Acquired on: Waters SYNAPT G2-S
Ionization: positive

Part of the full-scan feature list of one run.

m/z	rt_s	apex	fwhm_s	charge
180.065	57	6.2e2	5	-
224.104	57	6.0e2	9	-
209.092	57	5.7e2	17	-
230.046	57	5.4e2	4	-
167.032	57	5.2e2	7	-
310.100	57	4.8e2	5	-
600.213	57	4.7e2	5	-
283.139	58	3.6e3	5	-
184.108	58	2.5e3	5	-
226.119	58	2.1e3	6	-
370.172	58	1.9e3	4	-
258.109	58	1.8e3	5	-
421.084	58	1.8e3	4	-
515.209	58	1.6e3	4	-
228.085	58	1.6e3	4	-
110.060	58	1.3e3	6	-
288.119	58	1.2e3	6	-
317.171	58	4.6e2	9	-
264.053	59	4.1e3	4	1
200.038	59	2.4e3	7	-
218.048	59	1.7e3	4	-
196.097	59	1.3e3	7	-
238.154	59	1.1e3	4	-
141.018	59	6.4e2	8	-
212.091	59	6.0e2	5	-
381.079	59	4.6e2	11	-
492.253	59	4.6e2	4	-
357.017	59	3.5e2	10	-
303.991	60	3.0e3	3	-
185.092	60	1.8e3	4	-
311.134	60	1.8e3	5	-
167.082	60	1.6e3	4	-
194.081	60	1.4e3	4	-
261.055	60	1.2e3	7	-
149.071	60	1.0e3	4	-
270.096	60	1.0e3	4	-
423.088	60	8.5e2	11	-
212.971	60	6.1e2	3	-
266.069	60	5.9e2	9	-
241.118	60	4.9e2	13	-
171.065	60	4.7e2	4	-
111.044	60	4.3e2	7	-
361.045	60	3.0e2	7	-
244.154	61	1.7e3	3	-
215.138	61	1.6e3	4	-
210.076	61	1.3e3	4	-
156.114	61	4.9e2	6	-
369.040	61	4.6e2	9	-
442.098	61	4.4e2	5	-
130.086	62	4.5e3	5	-
172.097	62	4.3e3	4	-
126.091	62	3.1e3	4	-
185.056	62	2.9e3	4	-
225.123	62	2.1e3	4	-
237.087	62	1.9e3	3	-
170.093	62	1.6e3	3	-
383.070	62	1.5e3	4	-
343.063	62	1.5e3	4	-
154.086	62	1.2e3	4	-
298.091	62	1.1e3	7	-
402.144	62	1.1e3	3	-
196.059	62	8.7e2	3	-
206.102	62	6.4e2	3	-
429.079	62	3.7e2	6	-
286.088	62	3.6e2	9	-
146.060	63	3.4e3	3	-
361.207	63	2.2e3	3	-
107.049	63	1.7e3	3	-
384.051	63	1.6e3	6	-
184.042	63	1.2e3	3	-
140.034	63	9.3e2	3	-
286.092	63	8.8e2	4	-
456.712	63	6.7e2	5	-
332.076	63	6.2e2	9	-
348.052	63	5.9e2	7	-
346.093	63	3.5e2	7	-
185.042	64	1.8e3	5	-
134.027	64	1.5e3	6	-
169.061	64	1.1e3	7	-
311.123	64	1.1e3	3	-
176.037	64	9.5e2	3	-
267.097	64	6.2e2	7	-
182.996	64	4.7e2	6	-
314.067	64	4.0e2	17	-
229.031	64	3.7e2	21	-
145.106	64	3.4e2	10	-
346.055	65	2.8e3	4	-
616.256	65	1.9e3	4	-
322.057	65	1.5e3	4	-
659.111	65	9.9e2	5	-
349.073	65	5.0e2	5	-
260.197	65	4.9e2	7	-
126.023	65	4.8e2	6	-
258.096	65	4.4e2	9	-
159.027	65	4.1e2	5	-
208.058	65	3.4e2	7	-
227.052	65	3.2e2	9	-
168.101	65	2.9e2	7	-
168.029	67	2.8e3	5	-
110.060	67	2.4e3	6	-
